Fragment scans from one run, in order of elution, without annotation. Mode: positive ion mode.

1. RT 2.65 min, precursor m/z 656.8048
637.304|100% 639.308|58% 581.242|38% 640.310|37% 656.807|25% 583.247|21% 654.327|13% 525.175|9% 584.249|9% 582.248|7% 638.292|5% 527.183|5% 526.185|4% 648.290|4%

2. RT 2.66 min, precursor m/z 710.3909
710.392|100% 637.304|30% 650.131|19% 74.098|8% 581.239|6% 525.178|3% 581.268|1%

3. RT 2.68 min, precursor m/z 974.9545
637.304|100% 659.286|79% 974.953|51% 654.333|19% 581.240|16% 638.311|13% 660.290|9% 639.309|6% 655.334|5% 640.316|4% 966.450|3%

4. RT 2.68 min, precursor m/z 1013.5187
637.305|100% 736.408|94% 974.922|29% 1013.525|27% 654.328|22% 581.238|12% 975.436|9% 638.298|8% 737.427|5% 974.969|5% 893.264|5% 737.406|4% 638.322|4% 376.314|3%

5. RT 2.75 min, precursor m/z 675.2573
675.258|100% 615.181|44% 616.178|11% 617.173|10% 571.176|3% 617.214|2% 614.158|2% 614.216|2% 631.248|2% 556.171|1%

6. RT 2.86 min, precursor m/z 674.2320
614.177|100% 616.175|43% 674.225|14% 555.171|4%

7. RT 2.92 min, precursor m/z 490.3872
490.385|100% 100.113|53% 391.286|9% 83.084|7% 473.377|6% 455.337|6% 447.281|5% 473.334|4% 291.153|3% 473.140|3% 473.360|3% 55.060|3% 430.244|3% 285.243|2%

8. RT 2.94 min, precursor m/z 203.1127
82.999|100% 143.054|74% 101.008|58% 203.113|52% 161.096|22% 101.950|20% 128.954|17% 161.967|17% 102.092|17% 186.114|16% 142.981|16% 186.044|10% 173.109|10% 145.063|9%

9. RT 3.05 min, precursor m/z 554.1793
371.099|100% 355.070|73% 554.175|25% 281.050|23% 223.064|22% 266.999|19% 207.031|9% 537.148|8% 297.082|5% 519.136|4% 341.014|3%

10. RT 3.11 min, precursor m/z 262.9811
262.982|100% 104.992|50% 101.950|49% 203.113|47% 143.055|45% 101.009|42% 82.999|32% 203.077|31% 142.976|27% 143.020|27% 162.005|23% 203.036|21% 142.992|11% 128.956|11%

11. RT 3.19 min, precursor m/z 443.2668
323.224|100% 309.208|34% 443.266|32% 383.247|21%

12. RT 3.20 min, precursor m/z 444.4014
324.228|100% 323.223|31% 310.212|22% 384.250|19% 100.113|8% 444.402|5% 309.212|5% 383.247|4%

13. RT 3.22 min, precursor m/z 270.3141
270.316|100% 57.073|6% 227.197|5% 253.239|4% 222.920|4% 249.840|3% 84.084|3% 71.088|3% 185.117|2% 169.105|2% 141.043|2% 222.810|2% 85.108|2% 85.036|2%

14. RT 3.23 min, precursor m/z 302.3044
302.307|100% 285.313|10% 267.189|10% 95.088|8% 132.939|7% 219.068|6% 285.151|5% 285.275|5% 285.132|3%

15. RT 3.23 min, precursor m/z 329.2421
329.243|100% 98.984|22% 174.992|16% 252.998|14% 312.302|10% 311.313|9% 176.988|6% 250.996|4% 62.066|4% 177.007|3% 57.075|3% 80.974|2% 62.061|2% 252.977|2%

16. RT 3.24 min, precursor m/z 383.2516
323.224|100% 383.253|20%

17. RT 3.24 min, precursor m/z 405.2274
405.229|100% 323.218|5% 345.210|3% 345.222|2% 237.234|1% 59.067|1% 282.049|1%

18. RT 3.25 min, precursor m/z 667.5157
667.512|100% 323.226|27% 607.495|23% 309.212|20% 383.245|5% 649.503|3% 341.235|1%

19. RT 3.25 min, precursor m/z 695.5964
351.307|100% 695.599|30% 350.303|10% 580.533|6% 368.286|3%

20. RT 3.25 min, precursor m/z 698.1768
638.156|100% 698.178|47% 521.136|20% 594.170|19% 594.198|3%

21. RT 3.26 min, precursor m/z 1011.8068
1011.808|100% 667.518|93% 309.210|9% 727.542|9% 951.686|6% 635.479|3% 365.235|3% 401.254|3%

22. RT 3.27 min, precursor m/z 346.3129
329.004|100% 328.291|85% 98.985|70% 346.308|34% 174.993|30% 252.995|26% 251.003|19% 254.260|19% 176.986|16% 95.086|6% 329.070|6% 57.073|5% 272.260|5% 253.024|5%

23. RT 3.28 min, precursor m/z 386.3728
59.063|100% 386.367|65% 369.129|10% 109.104|7% 181.165|7% 351.271|6% 173.131|6% 327.068|6% 107.095|5% 327.097|5% 81.072|5% 83.090|4% 83.084|4% 147.109|4%

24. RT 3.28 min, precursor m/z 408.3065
149.023|100% 408.310|78% 250.178|69% 221.172|62% 362.303|27% 391.280|23% 167.033|14% 248.162|13% 367.279|13% 206.156|12% 279.156|12% 266.162|11% 220.166|11% 81.019|9%

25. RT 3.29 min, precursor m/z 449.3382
389.255|100% 449.332|86% 59.063|67% 367.267|42% 367.291|21% 366.219|20% 315.225|11% 405.286|9% 346.167|8% 308.281|8% 431.331|6% 431.349|6% 104.993|3%

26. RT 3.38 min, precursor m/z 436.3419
436.337|100% 149.021|73% 391.281|52% 167.034|15% 383.325|14% 271.975|14% 279.161|8% 316.001|8% 419.316|8% 169.914|7% 419.294|6% 261.145|5% 394.213|5% 71.083|5%

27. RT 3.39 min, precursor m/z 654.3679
637.335|100% 654.362|15% 581.276|11% 353.186|6%

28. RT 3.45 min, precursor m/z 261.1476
98.976|100% 141.005|31% 140.002|27% 201.061|24% 99.980|24% 158.997|23% 201.094|21% 159.032|20% 200.976|17% 141.039|15% 160.034|13% 220.037|12% 96.991|10% 140.962|10%

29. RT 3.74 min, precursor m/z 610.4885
610.486|100% 311.293|95% 593.454|23% 490.245|3%

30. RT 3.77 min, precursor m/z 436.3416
436.339|100% 149.022|62% 391.282|60% 279.156|14% 167.034|9% 261.151|4% 272.002|3% 113.132|3% 121.026|3% 353.178|3% 169.907|2% 213.934|2% 419.321|2% 393.204|2%

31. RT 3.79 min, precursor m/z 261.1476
98.975|100% 140.000|34% 159.032|30% 160.032|27% 158.996|27% 99.981|24% 141.004|21% 201.077|21% 141.039|16% 201.017|16% 54.988|12% 201.122|11% 140.961|11% 219.122|10%

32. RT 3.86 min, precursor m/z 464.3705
74.098|100% 447.120|32% 431.084|29% 343.012|27% 88.115|15% 431.113|14% 343.037|10% 447.101|9% 446.386|9% 341.014|9% 223.067|8% 327.283|8% 429.354|8% 342.017|7%

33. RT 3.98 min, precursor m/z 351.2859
351.288|100% 333.275|15% 197.126|13% 225.107|12% 263.059|12% 84.087|9% 155.081|9% 309.145|8% 309.188|8% 127.084|8% 196.149|8% 290.963|6% 270.160|6% 267.155|6%

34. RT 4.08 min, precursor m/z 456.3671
439.345|100% 351.327|41% 333.316|33% 315.307|29% 361.315|28% 456.366|18% 415.283|10% 415.266|9% 395.346|9% 161.131|8% 383.257|8% 421.341|7% 379.319|7% 189.163|7%

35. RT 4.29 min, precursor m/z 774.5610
774.561|100% 756.546|57% 184.073|19%

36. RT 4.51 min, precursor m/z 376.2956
376.294|100% 341.259|18% 256.958|4% 359.194|4% 341.302|4% 255.967|3% 213.936|3% 213.110|2% 359.320|1% 277.177|1% 267.278|1% 100.113|1%

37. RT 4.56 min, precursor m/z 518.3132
518.310|100% 360.322|77% 458.282|17% 180.977|13%

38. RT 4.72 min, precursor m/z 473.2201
417.158|100% 473.220|48% 147.020|11% 361.095|10% 305.033|5% 229.001|4% 165.030|4% 147.116|4%

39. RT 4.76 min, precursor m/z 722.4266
722.426|100% 621.308|46% 102.128|23% 509.184|4% 565.243|3%

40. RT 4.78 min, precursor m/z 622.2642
510.189|100% 566.251|81% 509.185|34% 454.126|27% 223.052|17% 336.181|16% 565.245|15% 453.122|15% 279.113|13% 335.176|12% 280.117|11% 272.208|10% 224.056|9% 271.206|8%

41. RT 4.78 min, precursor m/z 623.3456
511.191|100% 567.251|87% 510.187|38% 455.126|25% 454.124|20% 566.251|18% 223.050|14% 336.181|12% 280.119|10% 224.056|10% 337.184|10% 272.209|8% 279.115|8% 509.184|7%

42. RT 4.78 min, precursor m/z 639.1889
622.312|100% 566.251|31% 510.188|30% 509.185|14% 454.126|9% 336.180|6% 565.247|6% 453.122|5% 621.309|5% 223.052|5% 279.114|5% 335.177|5% 280.118|4% 272.209|4%

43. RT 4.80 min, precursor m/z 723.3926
622.312|100% 102.128|42% 621.310|19% 103.131|10% 510.192|7% 566.246|6% 509.182|4%

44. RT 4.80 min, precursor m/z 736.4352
736.437|100% 116.142|61% 547.482|47% 547.510|9% 623.318|7% 622.298|5% 116.109|5% 115.086|2% 81.072|2%

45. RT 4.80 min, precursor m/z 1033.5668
1033.563|100% 643.290|89% 413.268|43%

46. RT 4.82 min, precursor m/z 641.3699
624.317|100% 512.193|14% 568.254|13% 511.190|9% 567.252|4%

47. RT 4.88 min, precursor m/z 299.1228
186.999|100% 130.939|74% 299.125|41% 243.062|40% 96.952|20% 180.983|5% 57.073|5% 257.121|4% 153.017|4% 196.922|4% 238.924|4% 154.907|3% 238.940|3% 127.087|3%

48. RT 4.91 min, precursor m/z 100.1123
55.058|100% 100.114|93% 83.088|91% 58.069|5% 53.042|3%

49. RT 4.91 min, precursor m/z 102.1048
60.047|100% 60.084|13%

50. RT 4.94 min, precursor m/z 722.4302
722.432|100% 621.307|13% 102.128|12% 359.255|5% 364.261|4% 184.094|2% 184.072|2% 100.115|2%

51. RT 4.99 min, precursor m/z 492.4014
102.128|100% 492.401|60% 475.295|24% 363.171|20% 419.234|13% 307.109|9% 251.045|8% 391.284|4% 149.022|4% 100.112|4%

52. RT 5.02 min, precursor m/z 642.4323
625.408|100% 642.435|55% 105.071|12% 385.294|6% 519.337|4% 505.334|4% 505.355|3%

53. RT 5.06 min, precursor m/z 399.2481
399.247|100% 338.970|77% 256.964|30% 299.160|27% 381.310|20% 354.374|18% 199.071|18% 382.218|9% 364.298|7% 143.012|7% 129.059|5% 294.930|4% 216.947|4% 180.973|4%

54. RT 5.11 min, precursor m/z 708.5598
708.558|100% 88.112|35% 227.199|11% 283.261|6% 255.232|5% 171.137|4% 593.520|4% 184.071|2% 523.481|2%

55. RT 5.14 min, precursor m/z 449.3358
449.335|100% 59.063|62% 350.333|7% 389.024|2%

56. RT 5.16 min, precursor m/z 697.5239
697.515|100% 638.455|20% 514.462|14% 638.425|3% 146.981|3% 679.557|2% 638.145|1% 638.165|1% 638.485|1%

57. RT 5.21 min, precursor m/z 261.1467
98.975|100% 159.032|30% 160.033|25% 140.960|21% 140.003|20% 141.040|17% 99.978|16% 141.004|16% 201.014|13% 159.997|13% 159.001|13% 89.113|12% 201.100|9% 178.059|7%

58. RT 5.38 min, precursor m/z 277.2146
235.169|100% 277.216|37% 157.015|24% 98.976|20% 179.106|15% 235.191|10% 57.074|6% 217.088|4% 98.992|4% 123.041|3% 217.035|3%

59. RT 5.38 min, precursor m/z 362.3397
362.339|100% 327.254|7% 201.139|4% 327.284|3% 261.117|2% 241.989|2% 240.995|1%

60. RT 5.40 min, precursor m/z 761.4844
576.508|100% 219.173|81% 744.469|32% 575.488|24% 575.528|21% 744.441|19% 614.176|19% 688.406|17% 632.322|16% 632.345|11% 631.333|7% 576.271|7% 688.383|6% 163.110|6%

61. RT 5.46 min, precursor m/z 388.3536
388.356|100% 371.314|41% 129.055|19% 241.182|10% 259.189|9% 371.215|8% 371.261|6% 147.062|6% 111.043|5% 101.061|5% 147.071|4% 101.074|2% 71.093|2% 259.205|2%

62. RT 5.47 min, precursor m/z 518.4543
518.454|100% 88.113|33% 431.349|21% 435.260|2% 100.113|2% 167.067|1%

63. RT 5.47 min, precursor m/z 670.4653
653.436|100% 670.465|55% 533.392|16% 515.352|9% 119.085|9% 413.327|8% 533.374|6% 267.271|4%

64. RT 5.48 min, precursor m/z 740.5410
740.534|100% 731.536|19% 184.071|9% 88.114|9% 730.529|5% 738.192|4% 88.126|2%

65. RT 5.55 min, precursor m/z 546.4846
546.484|100% 100.113|62% 83.090|3% 241.186|2%

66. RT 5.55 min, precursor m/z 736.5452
736.539|100% 547.463|11% 595.464|11% 677.483|7% 553.478|7% 502.329|4% 618.172|2% 677.453|2% 617.165|2% 449.264|1% 508.359|1% 508.325|1% 553.445|1% 734.212|1%

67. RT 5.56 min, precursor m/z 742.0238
730.540|100% 731.543|84% 184.074|75% 742.028|68% 731.516|28% 570.452|13% 547.466|11% 693.444|11% 502.315|10% 638.148|10% 694.443|7% 185.076|6% 125.001|5% 569.433|5%

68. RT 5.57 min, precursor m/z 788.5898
730.536|100% 788.579|29% 184.072|14% 603.525|14%

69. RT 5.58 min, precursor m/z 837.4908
837.492|100% 752.516|37% 652.536|19% 693.442|7% 569.452|6% 651.526|2%

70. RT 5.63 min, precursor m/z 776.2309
776.230|100% 371.101|33% 355.070|33% 445.118|19% 429.087|16% 281.051|14% 503.105|14% 741.195|14% 341.017|13% 617.180|12% 297.082|5% 266.998|5% 223.063|5% 519.133|5%

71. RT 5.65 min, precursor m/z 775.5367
775.526|100% 616.172|38% 339.287|23% 590.521|19% 476.315|11% 502.327|10% 573.480|6% 735.423|4% 715.294|4% 648.416|3% 589.514|3% 756.541|2% 756.574|2% 184.072|2%

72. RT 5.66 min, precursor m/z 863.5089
863.507|100% 778.529|69% 719.455|14% 595.465|7% 819.539|3%

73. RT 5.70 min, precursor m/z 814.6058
756.551|100% 814.606|24% 184.073|11%

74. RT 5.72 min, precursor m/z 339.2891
339.289|100% 158.999|36% 98.976|12% 88.114|7% 102.130|5% 95.086|5% 219.006|3% 219.058|3% 219.106|3% 109.123|2% 102.090|2% 99.096|2% 84.083|2%

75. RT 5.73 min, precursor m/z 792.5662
339.290|100% 184.073|41% 775.545|24% 757.540|13% 341.308|11% 337.275|8% 739.533|7% 603.532|5% 385.278|4%

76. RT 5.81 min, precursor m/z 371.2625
371.264|100% 362.260|30% 162.947|22% 354.375|21% 264.267|18% 222.020|16% 355.068|13% 129.053|10% 59.062|9% 266.999|8% 362.282|7% 259.193|7% 86.095|4% 111.041|4%

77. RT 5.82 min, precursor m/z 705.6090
184.073|100% 185.075|35% 186.077|14% 687.571|5%

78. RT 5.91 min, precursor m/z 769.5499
769.554|100% 580.528|31% 578.522|13% 184.072|12% 579.522|9% 752.539|5% 185.077|2%

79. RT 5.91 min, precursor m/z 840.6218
782.565|100% 840.612|29% 184.072|10% 655.551|3%

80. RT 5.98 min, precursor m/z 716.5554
716.555|100% 601.521|65% 184.072|22% 575.507|6% 617.186|4% 699.497|4% 698.563|3% 575.485|2% 185.071|2%

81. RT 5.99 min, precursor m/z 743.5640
743.565|100% 732.550|70% 184.073|21% 602.517|17% 733.545|12% 695.455|8% 571.477|6% 549.481|5% 695.483|4% 185.075|4% 186.076|2%

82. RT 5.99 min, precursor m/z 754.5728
695.461|100% 571.470|70% 549.490|24% 146.981|14% 752.146|4%

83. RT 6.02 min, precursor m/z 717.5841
717.586|100% 184.072|32% 602.521|13% 700.501|1%

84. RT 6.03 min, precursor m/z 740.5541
740.546|100% 599.503|74% 184.073|18%

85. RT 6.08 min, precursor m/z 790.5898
605.538|100% 649.516|63% 732.547|50% 184.073|44% 604.534|20% 603.534|12% 369.351|9% 404.389|3%

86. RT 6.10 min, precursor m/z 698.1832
638.155|100% 698.174|45% 681.468|25% 594.164|24% 521.137|22% 656.163|8% 656.191|3% 557.483|3%

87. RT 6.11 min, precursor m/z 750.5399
750.539|100% 691.452|26% 719.581|23% 565.526|13% 567.471|12% 184.076|10% 146.979|4%

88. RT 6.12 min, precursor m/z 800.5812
800.576|100% 740.572|24% 184.072|12% 742.553|10% 717.596|5% 739.559|3% 742.584|3% 681.497|2% 627.517|1% 582.338|1% 741.553|1% 530.335|1% 628.516|1% 628.545|1%

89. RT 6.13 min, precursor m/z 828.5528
828.557|100% 628.538|30% 629.537|29% 770.571|16% 645.479|9% 811.574|9% 769.474|8% 627.544|4% 627.513|3% 184.074|2% 342.312|2% 741.566|2% 741.542|2% 623.499|2%

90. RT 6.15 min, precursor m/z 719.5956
719.594|100% 184.073|36% 185.076|12% 186.076|5% 701.584|2%

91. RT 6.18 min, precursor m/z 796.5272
796.536|100% 361.273|12% 737.450|12% 184.072|4% 338.302|3% 737.489|2% 782.575|2% 611.538|2% 436.283|2% 389.305|1% 162.957|1% 613.465|1% 613.433|1% 575.491|1%

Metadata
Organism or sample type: Homo sapiens
Material: plasma
Project: Metabolomics Workbench ST000708 - GNPS - Metabolic effects of weight reduction of very low energy diet vs dietary counseling
Keywords: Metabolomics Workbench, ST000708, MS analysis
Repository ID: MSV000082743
